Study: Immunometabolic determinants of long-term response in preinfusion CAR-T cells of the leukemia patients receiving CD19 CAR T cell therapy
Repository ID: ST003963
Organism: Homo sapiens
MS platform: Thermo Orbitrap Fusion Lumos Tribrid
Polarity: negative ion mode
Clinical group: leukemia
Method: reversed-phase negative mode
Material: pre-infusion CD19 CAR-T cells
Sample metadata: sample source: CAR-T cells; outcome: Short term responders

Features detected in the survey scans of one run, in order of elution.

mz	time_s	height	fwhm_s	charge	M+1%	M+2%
830.5922	724	2.6e5	7	1	58	-
742.5403	724	2.2e5	7	1	48	-
826.5617	724	1.9e5	6	1	43	-
164.9276	724	1.9e5	5	-	-	-
885.5509	724	1.3e5	6	1	58	28
338.8596	724	6.9e4	4	-	-	-
850.5617	724	6.8e4	10	-	-	-
170.8713	724	6.2e4	7	-	-	-
246.8867	724	6.1e4	3	-	-	-
229.9162	724	5.5e4	9	-	-	-
878.5928	724	4.7e4	3	-	-	-
166.9246	724	4.7e4	6	-	-	-
312.8585	724	4.6e4	4	-	-	-
230.9562	725	1.2e5	6	-	-	-
568.3626	725	1.1e5	6	1	28	-
362.8758	725	1.0e5	10	1	22	-
202.1085	725	8.8e4	3	-	-	-
745.5533	725	6.7e4	10	1	38	-
180.9738	725	3.2e5	11	-	-	-
202.0408	725	1.7e5	5	-	-	-
202.0518	725	1.5e5	8	-	-	-
187.9422	725	1.3e5	14	-	-	-
256.9554	725	1.2e5	9	-	-	-
202.0016	725	1.1e5	4	-	-	-
132.8680	725	1.0e5	6	-	-	-
204.9558	725	5.9e4	7	-	-	-
170.8335	725	5.7e4	6	-	-	-
195.0452	725	4.6e4	15	-	-	-
154.9745	726	1.1e5	8	-	-	-
229.8746	726	5.4e4	19	-	-	-
747.5665	726	4.7e4	7	1	65	-
178.2906	726	4.5e4	7	-	-	-
112.9994	727	1.5e5	24	-	-	-
202.4722	727	9.6e4	4	-	-	-
232.9323	727	4.8e4	12	-	-	-
206.9721	727	2.1e5	17	-	-	-
128.0355	728	1.3e5	7	-	-	-
132.8680	728	1.2e5	4	-	-	-
202.1087	728	4.7e4	7	-	-	-
117.9288	729	1.7e5	3	-	-	-
134.8655	729	9.2e4	11	-	-	-
118.9244	729	5.5e4	12	-	-	-
202.0381	729	5.4e4	7	-	-	-
167.8370	729	4.4e4	11	-	-	-
128.0355	730	1.2e5	3	1	9	-
202.4750	731	9.7e4	4	-	-	-
201.6816	731	7.2e4	4	-	-	-
169.8344	731	4.5e4	11	-	-	-
117.0195	731	8.1e4	47	-	-	-
121.0446	732	1.0e5	46	-	-	-
201.6860	732	8.7e4	4	-	-	-
197.9641	733	4.9e4	15	-	-	-
129.0195	734	6.9e4	23	-	-	-
178.9781	737	8.7e4	43	-	-	-
106.0412	739	8.0e4	7	-	-	-
125.8734	740	1.3e5	6	-	-	-
265.8511	740	6.1e4	19	-	-	-
243.8996	740	1.3e5	5	-	-	-
245.8950	740	5.0e4	4	-	-	-
202.0566	741	8.8e4	7	-	-	-
202.0517	741	5.9e4	6	-	-	-
267.8481	741	4.6e4	18	-	-	-
219.8456	741	1.8e5	23	-	-	-
221.8426	741	1.1e5	23	-	-	-
217.8656	742	2.1e5	30	-	-	-
259.8164	742	1.1e5	10	-	-	-
255.8226	743	3.1e5	11	-	-	-
257.8195	743	3.0e5	11	-	-	-
127.8705	743	1.6e5	10	-	-	-
203.8433	743	4.9e4	6	-	-	-
209.8338	743	3.6e5	6	-	-	-
202.0899	743	2.5e5	4	-	-	-
179.8412	743	2.5e5	5	-	-	-
181.8381	743	2.3e5	5	-	-	-
164.8366	743	1.5e5	5	-	-	-
161.8503	743	1.3e5	6	-	-	-
183.8351	743	7.2e4	5	-	-	-
189.8701	743	5.9e4	10	-	-	-
211.8310	743	4.5e4	6	-	-	-
215.8686	744	3.2e5	30	-	-	-
125.8734	744	2.5e5	10	-	-	-
193.8164	744	2.3e5	5	-	-	-
157.8634	744	2.1e5	7	-	-	-
201.8040	744	1.5e5	4	-	-	-
159.8605	744	1.3e5	7	-	-	-
163.8473	744	1.1e5	6	-	-	-
201.8075	744	1.0e5	5	-	-	-
119.9473	744	9.5e4	5	-	-	-
177.8454	744	6.3e4	6	-	-	-
441.6822	744	4.5e4	3	-	-	-
187.8615	745	2.4e5	11	-	-	-
225.9269	745	1.7e5	5	-	-	-
189.8585	745	1.5e5	12	-	-	-
209.9491	745	1.1e5	5	1	15	16
106.0412	745	7.4e4	17	-	-	-
159.8790	745	4.9e4	10	-	-	-
401.8992	745	4.5e4	3	-	-	-
222.8302	745	2.6e5	5	-	-	-
224.8272	745	2.6e5	4	-	-	-
226.8243	745	7.7e4	4	-	-	-
242.8877	745	6.2e4	7	-	-	-
214.8801	746	3.0e5	5	-	-	-
241.8992	746	2.6e5	4	-	-	-
245.8950	746	2.4e5	4	-	-	-
252.9165	746	1.6e5	7	-	-	-
249.8491	746	9.8e4	3	-	-	-
232.8590	746	9.5e4	5	-	-	-
216.8773	746	7.9e4	5	-	-	-
122.8944	746	7.0e4	10	-	-	-
251.8462	746	6.7e4	3	-	-	-
259.8779	746	6.3e4	4	-	-	-
207.9182	746	6.3e4	9	-	-	-
234.8561	746	6.2e4	6	-	-	-
208.9361	746	5.7e4	5	-	-	-
269.9068	746	4.6e4	4	-	-	-
111.0202	747	9.1e4	20	-	-	-
186.8980	747	5.9e4	5	-	-	-
224.9090	747	4.4e4	6	-	-	-
202.0899	747	1.8e5	12	-	-	-
273.8275	747	1.6e5	7	-	-	-
275.8244	747	1.5e5	7	-	-	-
277.8214	747	5.0e4	7	-	-	-
180.0339	748	1.5e5	6	1	8	6
202.0608	748	1.2e5	29	-	-	-
126.9052	748	9.8e4	12	-	-	-
201.6853	748	5.2e4	18	-	-	-
283.8560	748	4.5e4	7	-	-	-
126.9051	750	1.3e5	2	-	-	-
109.0409	750	8.9e4	26	-	-	-
197.9641	751	6.0e4	7	-	-	-
125.0358	751	5.8e4	14	-	-	-
236.9292	752	4.6e4	23	-	-	-
111.0201	754	9.8e4	9	-	-	-
229.8744	754	4.7e4	20	-	-	-
116.0354	755	5.8e4	33	-	-	-
420.8413	755	5.2e4	20	1	15	-
227.8945	757	5.6e4	28	-	-	-
209.9267	757	5.3e4	19	-	-	-
233.9309	758	7.1e4	24	-	-	-
135.9022	758	5.2e4	28	-	-	-
125.8733	758	1.3e5	16	-	-	-
239.9031	758	7.4e4	22	-	-	-
126.9051	759	1.7e5	9	-	-	-
135.0508	759	6.6e4	33	-	-	-
225.8975	759	1.7e5	31	-	-	-
125.0358	760	6.1e4	9	-	-	-
123.9466	761	7.1e4	26	-	-	-
137.0358	764	6.9e4	159	-	-	-
141.0307	764	6.8e4	23	-	-	-
116.0354	764	6.2e4	10	-	-	-
125.0358	764	5.7e4	7	-	-	-
111.0201	764	1.1e5	15	1	6	-
173.9264	764	4.6e4	24	-	-	-
144.9235	765	4.5e4	22	-	-	-
129.0195	766	6.7e4	30	-	-	-
117.0194	767	7.9e4	5	-	-	-
122.0249	767	7.9e4	40	-	-	-
135.0507	768	7.7e4	11	-	-	-
131.0352	768	7.2e4	48	-	-	-
121.0297	768	5.2e4	28	-	-	-
200.9670	768	4.5e4	10	-	-	-
126.9052	769	3.2e5	18	-	-	-
201.6854	771	4.8e4	12	-	-	-
121.0296	773	5.6e4	122	-	-	-
146.9661	774	2.1e5	123	-	-	-
125.8733	774	1.5e5	5	-	-	-
180.9736	774	9.0e4	122	-	-	-
221.8424	774	4.8e4	122	-	-	-
231.9317	774	1.1e5	104	1	12	-
178.9780	774	8.3e4	122	-	-	-
202.0611	775	1.4e5	5	-	-	-
117.0194	776	7.8e4	6	-	-	-
111.0201	778	1.1e5	10	-	-	-
206.9720	778	7.7e4	122	-	-	-
219.8455	778	7.2e4	122	-	-	-
129.9759	778	6.8e4	29	-	-	-
229.8743	778	5.8e4	122	-	-	-
209.9267	778	5.8e4	80	-	-	-
202.0516	778	5.2e4	4	-	-	-
126.9051	779	1.8e5	4	-	-	-
128.0355	779	1.1e5	28	-	-	-
201.6824	779	4.6e4	6	-	-	-
125.8733	781	1.5e5	9	-	-	-
135.0507	781	8.0e4	8	-	-	-
202.4737	781	5.4e4	25	-	-	-
135.9021	781	6.7e4	15	-	-	-
126.9052	782	1.5e5	16	-	-	-
202.1023	782	4.5e4	16	-	-	-
111.0201	783	1.0e5	6	-	-	-
131.0351	784	7.7e4	25	-	-	-
202.0549	784	5.8e4	4	-	-	-
127.8704	785	9.8e4	122	-	-	-
201.6860	785	4.7e4	13	-	-	-
158.9788	785	8.9e4	122	-	-	-
125.8733	790	1.4e5	7	-	-	-
252.9163	790	4.9e4	122	-	-	-
202.4730	790	4.6e4	4	-	-	-
157.8632	790	1.1e5	122	-	-	-
239.9030	790	1.0e5	122	-	-	-
371.9010	791	4.6e4	122	-	-	-
